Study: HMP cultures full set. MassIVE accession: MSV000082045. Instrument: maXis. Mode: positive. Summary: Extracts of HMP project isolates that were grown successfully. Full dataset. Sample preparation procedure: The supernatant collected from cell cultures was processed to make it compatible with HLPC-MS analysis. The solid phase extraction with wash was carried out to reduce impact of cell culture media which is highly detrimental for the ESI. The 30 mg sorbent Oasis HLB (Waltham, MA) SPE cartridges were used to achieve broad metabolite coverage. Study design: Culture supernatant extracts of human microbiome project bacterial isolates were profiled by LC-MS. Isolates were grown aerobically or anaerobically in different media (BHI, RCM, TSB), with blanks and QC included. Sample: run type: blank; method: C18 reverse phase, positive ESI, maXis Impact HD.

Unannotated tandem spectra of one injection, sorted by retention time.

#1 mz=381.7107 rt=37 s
84.042:89 91.052:161 110.071:86 119.049:107 129.101:286 136.074:999 156.076:97 181.096:83 215.138:205 219.129:106 239.149:134 261.145:165 300.177:105 380.193:96

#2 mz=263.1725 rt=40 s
84.042:407 84.082:242 86.094:825 87.097:185 102.055:144 110.071:411 130.085:148 147.109:318 157.133:518 166.059:142 209.109:112 226.151:125 227.111:284 244.162:999

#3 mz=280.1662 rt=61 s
84.078:183 86.098:431 129.099:108 130.106:144 147.110:320 169.131:379 175.120:225 199.178:127 200.069:118 217.132:284 244.165:999 245.170:144 256.169:137 269.167:134

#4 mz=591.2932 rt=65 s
84.079:98 110.069:356 129.100:75 178.134:201 185.088:89 223.154:195 235.089:59 251.151:123 332.143:400 474.249:127 517.764:135 582.285:79 582.782:70 591.294:999

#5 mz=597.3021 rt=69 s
120.079:751 121.082:130 148.059:34 203.102:32 219.149:259 220.151:62 223.107:390 224.111:93 231.112:36 247.143:567 248.136:75 263.101:34 322.176:999 323.177:177

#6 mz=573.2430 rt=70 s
120.081:34 132.104:30 136.074:145 137.075:33 244.128:33 245.133:30 259.107:38 295.115:29 295.161:256 296.170:76 297.157:30 298.114:999 299.119:213 300.129:26

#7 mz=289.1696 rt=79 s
84.047:219 84.079:812 86.094:229 110.069:201 129.098:187 136.074:999 136.113:210 165.049:271 171.117:210 173.146:182 181.135:252 182.076:229 183.149:308 282.179:364

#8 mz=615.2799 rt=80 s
84.079:53 129.101:175 130.103:24 150.058:25 181.096:47 209.089:25 222.122:70 240.134:104 247.110:566 248.114:57 286.139:37 369.176:75 376.153:51 615.280:999

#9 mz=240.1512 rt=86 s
81.046:31 86.095:999 87.099:71 95.060:41 110.069:230 148.116:30 156.076:776 157.078:38 166.063:84 198.134:31 199.181:234 207.123:38 235.119:229 236.119:52

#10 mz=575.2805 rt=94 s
84.081:114 120.076:198 216.096:82 217.132:220 226.117:138 234.104:171 245.128:487 317.691:78 331.163:324 332.155:117 369.154:76 428.210:244 429.224:112 575.287:999

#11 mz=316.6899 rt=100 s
84.078:130 86.093:133 120.078:521 136.074:113 147.112:124 153.100:111 159.112:125 187.107:129 199.114:196 227.114:190 244.164:484 255.109:110 286.164:999 300.168:258

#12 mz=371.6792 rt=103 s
86.094:71 112.084:78 119.045:108 136.074:999 157.108:99 195.141:64 233.130:152 252.136:161 274.026:67 275.154:80 292.176:71 320.168:122 330.142:117 363.198:67

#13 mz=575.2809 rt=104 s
110.068:85 120.080:332 136.075:78 187.106:83 189.051:89 212.136:183 216.096:121 217.134:243 234.105:256 245.125:618 302.146:121 331.160:520 428.214:321 575.284:999

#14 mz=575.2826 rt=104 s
120.079:391 126.052:121 198.118:160 212.134:98 216.093:152 217.084:156 217.131:414 226.114:162 245.129:571 276.140:96 331.163:545 428.214:499 470.212:110 575.287:999

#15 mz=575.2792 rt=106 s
98.058:130 120.077:248 187.106:156 198.121:154 213.126:259 216.093:145 217.133:301 226.117:235 245.126:529 287.104:114 331.157:393 350.206:244 428.213:731 575.282:999

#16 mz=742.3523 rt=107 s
112.084:52 239.099:56 251.135:42 275.151:211 285.058:38 287.091:59 292.174:61 303.071:38 307.152:41 320.159:48 493.175:44 511.153:37 512.193:42 742.351:999

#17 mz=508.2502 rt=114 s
86.096:49 110.069:328 111.073:36 143.116:17 156.074:13 209.102:18 227.113:133 391.210:60 392.204:17 419.204:110 420.209:15 437.218:24 490.237:25 508.251:999

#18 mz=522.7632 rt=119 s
84.080:271 86.094:462 129.103:472 148.060:340 176.084:162 185.088:230 235.091:259 239.119:171 240.132:217 242.150:213 332.143:999 449.238:301 521.221:184 522.760:307

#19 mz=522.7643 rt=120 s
84.081:183 86.095:999 129.099:240 131.116:169 148.058:491 185.088:125 235.086:191 240.133:123 242.149:173 332.146:961 333.147:185 356.191:188 472.235:235 522.760:330

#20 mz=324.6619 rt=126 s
84.079:357 86.094:517 116.067:501 129.097:474 138.054:452 183.148:517 185.161:344 188.067:360 211.147:439 213.158:363 257.141:425 276.134:325 293.161:287 302.150:999

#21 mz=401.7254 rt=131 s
84.079:337 129.100:188 130.048:131 136.074:290 147.075:262 181.132:57 183.109:54 227.101:191 244.128:999 245.131:106 261.121:112 281.195:60 299.206:241 396.258:94

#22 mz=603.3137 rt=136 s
130.048:59 136.073:108 147.076:160 169.131:92 197.126:90 217.112:53 233.127:72 244.128:638 245.132:90 314.171:86 407.193:89 504.243:77 601.321:78 603.314:999

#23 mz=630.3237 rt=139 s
84.079:37 120.078:46 129.100:144 130.048:59 147.075:164 227.105:43 240.132:67 244.127:539 245.130:68 309.190:28 369.190:48 387.202:39 391.195:63 630.323:999

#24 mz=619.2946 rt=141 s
104.051:62 120.079:78 130.048:39 147.075:112 206.098:48 217.133:34 244.127:322 244.164:103 245.130:61 251.118:54 279.115:51 341.180:999 342.184:161 376.168:71

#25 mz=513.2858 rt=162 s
84.043:100 86.094:62 101.068:53 120.079:188 126.053:71 171.148:293 195.112:63 199.142:165 217.132:202 227.100:57 245.112:999 246.114:119 342.180:141 455.266:137

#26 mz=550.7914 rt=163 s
120.079:51 127.085:56 136.074:221 155.080:135 183.147:79 213.085:82 217.131:125 230.112:999 231.115:99 235.142:164 245.128:69 263.137:89 337.222:92 365.217:158

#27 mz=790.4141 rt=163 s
120.079:70 127.085:48 136.074:153 155.080:118 217.132:70 229.153:308 230.156:46 233.128:96 245.126:46 261.121:67 286.175:148 383.227:189 390.180:34 790.413:999

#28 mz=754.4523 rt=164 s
120.078:64 169.131:233 183.149:59 197.127:262 229.152:110 263.137:278 265.165:94 296.196:113 344.179:52 360.190:466 361.194:130 395.262:113 481.289:56 754.454:999

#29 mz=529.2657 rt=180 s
130.063:361 131.066:20 158.059:44 227.116:633 228.121:89 229.153:222 230.157:42 255.112:999 256.115:183 283.107:564 284.109:104 380.161:130 381.162:33

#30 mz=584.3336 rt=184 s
116.070:177 146.033:241 164.044:255 183.147:242 211.143:325 225.160:98 231.123:736 259.115:308 263.137:292 326.206:535 327.207:96 356.170:348 360.190:999 361.196:288

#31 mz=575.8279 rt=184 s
86.098:392 98.097:238 115.087:204 120.078:370 130.063:222 132.080:207 169.134:279 188.141:347 226.126:241 229.152:999 273.159:482 342.182:302 344.180:294 521.296:486

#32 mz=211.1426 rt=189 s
84.959:44 86.096:94 98.063:123 114.091:123 125.982:42 128.051:58 140.051:62 140.134:46 149.120:64 154.073:171 160.121:42 186.965:48 195.129:71 211.144:999

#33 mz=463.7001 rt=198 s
86.096:400 98.057:125 131.079:104 182.104:104 266.126:107 275.148:116 288.157:113 333.153:460 400.168:122 407.158:815 407.654:279 408.156:270 460.265:136 463.699:999

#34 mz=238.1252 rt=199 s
126.019:119 140.053:133 143.064:112 153.052:74 176.109:137 177.072:81 177.131:133 190.953:74 197.117:116 214.093:123 220.111:196 221.118:81 223.114:88 238.123:999

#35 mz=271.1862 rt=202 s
86.092:28 102.088:29 109.100:31 144.037:29 145.888:38 150.132:28 159.062:50 213.158:29 224.082:30 228.137:51 230.244:28 256.257:36 265.151:47 271.186:999

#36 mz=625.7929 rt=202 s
136.073:135 140.139:104 227.103:106 229.155:195 273.145:122 326.200:115 346.173:132 360.191:274 441.216:167 497.738:161 617.277:291 617.771:180 623.028:191 625.789:999

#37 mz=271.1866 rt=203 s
106.085:112 132.081:83 156.079:87 161.972:108 167.075:95 173.071:158 220.031:108 226.210:95 228.147:87 230.242:112 233.112:162 256.265:108 257.166:91 271.185:999

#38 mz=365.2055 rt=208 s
140.042:33 148.072:95 242.079:40 250.179:33 252.124:70 266.080:37 266.133:135 317.102:39 344.179:34 349.652:42 363.168:75 363.204:122 363.653:68 365.210:999

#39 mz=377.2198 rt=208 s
84.044:48 136.075:65 176.154:63 201.129:53 208.052:128 216.149:59 243.091:61 246.126:48 246.184:74 315.119:53 317.147:53 348.036:82 375.213:84 377.216:999

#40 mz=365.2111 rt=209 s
116.072:40 132.092:32 148.077:31 150.087:59 167.084:31 252.123:71 273.080:33 301.124:33 317.093:55 317.195:49 347.651:45 349.657:32 363.207:114 365.213:999

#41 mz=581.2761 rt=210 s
177.103:25 215.073:28 245.111:28 275.117:24 331.658:44 345.174:28 360.192:29 409.691:36 433.164:30 475.724:32 531.741:94 532.244:41 573.766:41 581.276:999

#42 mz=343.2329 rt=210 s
86.066:60 112.087:60 118.091:73 119.083:116 149.117:67 175.120:77 184.134:162 239.207:60 240.233:999 241.235:155 258.185:172 279.116:71 288.049:63 298.148:60

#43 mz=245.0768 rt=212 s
91.059:47 98.059:126 120.079:710 121.085:45 137.068:74 154.074:287 167.075:59 173.080:74 181.133:52 200.101:45 217.133:208 227.157:97 243.121:47 245.075:999

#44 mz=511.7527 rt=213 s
189.006:69 203.017:62 219.016:58 245.114:45 261.030:47 271.051:69 279.039:102 280.062:84 481.089:183 491.241:124 491.741:76 500.243:999 500.747:360 501.245:117

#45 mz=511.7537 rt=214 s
81.067:77 83.082:92 149.013:100 201.003:107 237.023:87 301.115:80 315.107:87 401.708:72 481.103:77 491.239:214 500.242:999 500.746:765 501.251:150 502.250:145

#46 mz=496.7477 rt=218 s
95.083:162 118.062:103 207.014:109 249.032:206 256.068:118 265.063:129 320.105:129 467.306:147 476.237:132 476.268:141 485.241:999 485.742:702 486.240:397 486.760:162

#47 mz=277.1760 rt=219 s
109.103:157 135.123:106 178.121:87 183.019:78 220.935:85 224.100:97 229.073:72 230.147:106 235.127:112 235.196:75 243.053:97 246.102:199 259.126:75 277.176:999

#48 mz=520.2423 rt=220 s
136.077:55 248.060:60 352.093:50 393.170:81 408.498:48 425.209:99 463.702:269 464.206:238 464.699:64 473.162:48 476.252:78 485.228:73 517.759:48 520.240:999

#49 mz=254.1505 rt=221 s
116.108:99 133.060:104 167.037:84 183.130:173 195.115:99 209.019:109 216.919:129 221.056:109 225.152:54 254.151:999

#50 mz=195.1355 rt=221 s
113.961:535 124.110:945 129.978:446 133.095:517 139.072:482 140.954:410 149.131:410 151.132:446 155.079:500 161.064:464 162.035:517 165.802:428 169.129:999 174.984:464

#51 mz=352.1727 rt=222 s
81.066:133 138.129:110 155.030:175 160.111:99 176.975:85 193.076:147 219.096:96 248.137:90 257.112:96 292.150:166 309.139:110 328.151:87 343.670:107 352.173:999

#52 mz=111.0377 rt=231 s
77.997:85 79.018:589 87.002:396 87.897:40 88.022:999 91.953:55 96.008:814 97.002:69 97.025:338 99.011:106 106.016:95

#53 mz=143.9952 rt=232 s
79.020:431 84.959:999 88.021:740 89.013:456 91.025:241 97.027:474 100.032:215 102.031:293 104.012:336 111.036:870 118.032:103 120.001:301 122.018:344

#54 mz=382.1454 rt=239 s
115.038:92 158.917:57 170.023:55 205.014:55 213.034:999 214.035:112 297.086:73 331.097:90 334.979:69 335.138:383 336.146:120 337.128:79 350.150:61 382.147:981

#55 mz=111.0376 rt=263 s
79.018:125 87.004:999 88.022:856 88.999:97 96.008:555 96.983:92 97.026:361 105.013:273 106.014:153

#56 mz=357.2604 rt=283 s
90.975:140 119.003:92 156.989:71 172.068:113 175.003:77 176.935:83 220.925:71 288.917:146 289.943:89 292.886:89 300.922:83 315.080:74 333.120:74 357.257:999

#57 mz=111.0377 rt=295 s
79.016:405 79.091:87 87.003:884 88.022:999 96.007:603 96.946:115 97.009:170 97.028:410 98.983:115 99.013:161 105.999:51 106.017:180 109.014:198

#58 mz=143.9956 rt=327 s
79.018:293 82.021:44 84.958:79 88.022:999 90.993:40 97.028:289 100.032:276 102.033:46 102.048:42 104.012:37 111.039:471 113.030:34 120.044:95 121.965:30

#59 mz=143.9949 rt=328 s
79.016:314 81.018:64 85.040:57 88.022:999 91.028:36 97.027:400 98.018:78 100.032:180 102.032:37 109.034:141 111.037:323 120.977:37 121.035:54 143.996:39

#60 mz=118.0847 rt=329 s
78.919:63 118.084:999

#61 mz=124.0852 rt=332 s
79.017:202 84.960:96 88.020:209 91.028:80 97.027:199 100.031:86 101.025:90 107.058:80 124.084:999

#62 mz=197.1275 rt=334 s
74.926:82 84.961:100 85.063:59 112.979:71 115.954:82 131.973:63 141.129:59 145.924:71 153.065:59 154.074:111 165.012:71 192.048:45 195.148:85 197.124:999

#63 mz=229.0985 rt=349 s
87.099:177 145.953:207 159.003:173 161.068:158 162.004:207 163.992:150 165.960:173 169.972:154 177.015:158 181.096:999 182.095:223 183.976:150 205.013:300 205.999:161

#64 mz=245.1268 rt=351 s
103.054:111 120.078:900 125.032:221 154.072:374 169.133:111 181.103:198 187.121:114 193.107:107 194.938:107 202.026:126 217.134:309 223.882:107 238.915:126 245.128:999

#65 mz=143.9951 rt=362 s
79.016:508 80.015:183 84.961:325 85.038:285 88.022:999 91.025:166 97.027:337 98.027:200 111.035:80 121.967:268 132.949:143

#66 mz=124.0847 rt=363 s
79.017:142 84.958:138 88.018:142 89.019:142 90.021:134 91.023:129 97.024:129 124.085:999

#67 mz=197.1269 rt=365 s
96.033:129 98.058:70 109.104:122 113.067:103 115.965:92 131.975:125 133.980:88 134.012:122 136.086:74 148.961:77 149.962:147 154.986:100 157.976:85 197.128:999

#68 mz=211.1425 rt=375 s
82.030:53 86.093:63 98.055:44 114.090:44 125.975:42 127.081:77 134.016:56 138.115:44 155.149:39 163.050:51 168.075:49 183.150:137 188.059:63 211.145:999

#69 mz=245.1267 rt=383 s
86.093:77 98.062:164 99.049:103 120.078:451 121.089:100 150.119:80 154.065:123 211.953:77 215.069:86 217.131:190 220.907:86 221.164:89 238.914:103 245.128:999

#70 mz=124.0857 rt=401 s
83.057:108 109.050:86 124.084:999

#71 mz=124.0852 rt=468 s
82.941:29 83.063:101 95.061:29 107.055:44 108.043:53 113.043:37 124.084:999

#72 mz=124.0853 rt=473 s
84.053:68 124.087:999

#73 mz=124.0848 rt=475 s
83.060:46 109.085:32 124.085:999

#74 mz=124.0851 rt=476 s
83.059:69 124.086:999

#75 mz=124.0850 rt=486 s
83.058:117 84.055:31 98.071:39 124.084:999

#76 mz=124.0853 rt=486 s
83.061:51 124.086:999

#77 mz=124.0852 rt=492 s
84.056:26 124.086:999

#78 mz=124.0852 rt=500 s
83.058:72 107.060:34 124.086:999

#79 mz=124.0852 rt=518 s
82.943:16 83.057:55 107.061:49 117.066:18 124.085:999

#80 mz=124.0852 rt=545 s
82.051:16 84.041:22 124.086:999

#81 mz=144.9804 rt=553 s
85.039:63 102.073:85 103.057:83 103.952:65 104.043:159 121.965:999 122.970:65 123.959:222 123.985:63 131.959:122 133.964:68 144.982:515

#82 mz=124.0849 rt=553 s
83.023:36 83.039:48 84.044:38 107.058:36 124.085:999

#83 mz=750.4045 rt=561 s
191.146:46 219.091:78 317.033:59 331.138:46 471.151:48 653.312:54 693.348:70 694.349:76 695.351:71 696.363:44 709.381:999 710.385:462 711.380:376 712.380:71

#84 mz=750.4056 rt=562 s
173.130:40 219.091:79 255.040:40 299.022:38 331.146:89 431.118:46 487.176:46 693.346:179 694.334:42 695.349:48 709.384:999 710.387:413 711.385:332 712.389:187

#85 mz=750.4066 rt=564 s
173.131:58 219.093:73 271.077:60 299.024:55 331.141:49 473.159:60 653.317:48 693.349:138 694.342:94 695.354:65 709.382:999 710.383:421 711.381:362 712.379:118

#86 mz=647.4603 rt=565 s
147.114:182 159.018:41 189.159:31 215.081:19 235.050:86 236.054:17 291.113:147 297.235:17 329.167:29 347.172:147 348.178:29 441.279:33 442.278:19 647.457:999

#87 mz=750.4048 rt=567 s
219.095:60 221.072:57 271.069:34 331.142:32 431.119:32 654.317:38 693.345:90 694.370:29 695.348:97 709.380:999 710.383:316 711.379:265 712.384:131 747.490:31

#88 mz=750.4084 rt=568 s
219.094:148 288.948:77 333.070:148 351.061:84 410.214:79 416.993:96 449.137:79 471.171:134 693.353:215 707.207:82 709.380:999 710.377:601 711.389:435 712.389:215

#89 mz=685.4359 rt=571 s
152.961:7 203.002:7 223.981:10 265.151:11 267.879:16 283.120:6 329.076:9 340.896:8 372.127:7 387.270:7 517.243:21 555.881:10 587.545:7 685.435:999

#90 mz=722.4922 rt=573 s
327.073:77 383.137:44 439.202:106 440.205:33 495.263:229 496.265:44 551.326:62 607.391:62 608.399:26 663.450:171 664.456:85 685.435:999 686.438:260 687.439:27

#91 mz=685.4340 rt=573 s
665.448:9 685.434:999
